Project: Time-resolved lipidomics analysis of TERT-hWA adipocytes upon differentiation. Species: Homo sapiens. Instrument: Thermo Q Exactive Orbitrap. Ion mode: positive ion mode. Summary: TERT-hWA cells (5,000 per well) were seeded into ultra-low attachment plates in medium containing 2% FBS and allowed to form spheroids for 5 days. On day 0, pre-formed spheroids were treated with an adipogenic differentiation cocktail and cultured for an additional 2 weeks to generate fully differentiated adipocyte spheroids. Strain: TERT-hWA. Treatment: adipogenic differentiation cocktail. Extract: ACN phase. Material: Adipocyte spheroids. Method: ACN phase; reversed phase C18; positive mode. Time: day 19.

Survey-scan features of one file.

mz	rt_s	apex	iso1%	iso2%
251.1646	223	2.2e4	-	-
285.1311	223	2.2e4	-	-
480.3454	229	1.6e5	30	-
393.2615	231	4.8e4	-	-
506.3618	231	3.2e4	-	-
716.5530	234	1.2e5	-	-
614.3333	234	7.4e4	-	-
258.1704	234	2.5e4	-	-
672.5268	236	1.7e5	-	-
312.3628	236	1.6e5	26	-
524.3764	236	7.4e4	-	-
424.8975	236	6.4e4	-	-
416.8131	236	5.5e4	-	-
388.2549	236	3.1e4	-	-
285.0639	236	2.7e4	-	-
311.2948	236	2.7e4	-	-
290.8669	239	1.6e5	-	-
460.3634	239	1.4e5	-	-
446.3480	239	1.4e5	-	-
464.3137	239	1.1e5	-	-
482.3613	239	1.1e5	-	-
474.3791	239	8.3e4	-	-
536.1662	239	5.3e4	-	-
508.3774	239	4.7e4	-	-
620.7759	239	3.6e4	-	-
332.2435	239	3.4e4	-	-
418.8101	239	3.3e4	-	-
340.9317	239	3.2e4	-	-
375.8449	239	2.3e4	-	-
425.2672	242	1.3e5	-	-
356.3528	242	6.1e4	-	-
275.2374	242	3.8e4	-	-
408.2604	242	3.7e4	-	-
538.8004	242	3.3e4	-	-
404.8203	242	3.3e4	-	-
295.9569	242	3.1e4	-	-
292.2121	242	2.4e4	-	-
364.1758	242	2.3e4	-	-
733.5195	244	1.0e5	-	-
478.4396	244	6.2e4	-	-
576.8450	244	4.5e4	-	-
330.2281	244	3.0e4	-	-
430.2656	244	2.8e4	-	-
251.0005	244	2.7e4	-	-
550.8446	244	2.4e4	-	-
443.8322	244	2.2e4	-	-
372.8823	247	9.1e4	-	-
480.3538	247	6.2e4	-	-
307.8572	247	3.3e4	-	-
310.9132	247	2.8e4	-	-
688.7642	247	2.3e4	-	-
650.4403	250	1.8e5	-	-
378.3348	250	3.1e4	-	-
644.8327	250	2.8e4	-	-
440.8699	252	8.3e4	-	-
273.2212	252	2.7e4	-	-
349.2374	252	2.5e4	-	-
384.2538	255	1.3e5	-	-
430.3901	255	8.8e4	-	-
688.5216	258	2.5e4	-	-
574.3753	260	1.1e5	-	-
508.8576	260	6.2e4	-	-
376.3189	260	6.0e4	-	-
399.3950	260	5.7e4	-	-
354.3368	260	4.3e4	-	-
428.3744	260	3.0e4	-	-
423.2915	260	2.4e4	-	-
371.1016	263	8.2e4	-	-
385.3790	263	3.6e4	-	-
273.1389	263	2.1e4	-	-
358.3320	266	1.0e5	-	-
330.3006	266	4.6e4	-	-
335.2559	266	3.1e4	-	-
441.3008	268	9.4e4	-	-
651.4454	268	9.0e4	-	-
352.2335	268	3.4e4	-	-
420.2600	268	3.3e4	-	-
401.4107	268	3.3e4	-	-
306.1916	268	3.2e4	-	-
292.2122	268	3.1e4	-	-
332.9160	268	2.9e4	-	-
422.3042	268	2.8e4	-	-
1052.7684	271	8.1e4	-	-
484.8011	271	5.4e4	-	-
391.3419	271	5.3e4	-	-
488.3744	271	4.4e4	-	-
294.1917	271	3.3e4	-	-
406.2445	271	2.8e4	-	-
285.0639	271	2.3e4	-	-
295.2269	271	2.2e4	-	-
355.2272	274	4.6e4	-	-
330.2641	274	2.6e4	-	-
427.8473	274	2.4e4	-	-
1008.7424	276	9.5e4	-	-
550.3878	276	7.6e4	-	-
282.2795	276	5.3e4	-	-
329.1576	276	2.7e4	-	-
546.3542	279	1.6e5	38	-
964.7154	279	1.5e5	-	-
552.4036	279	8.7e4	-	-
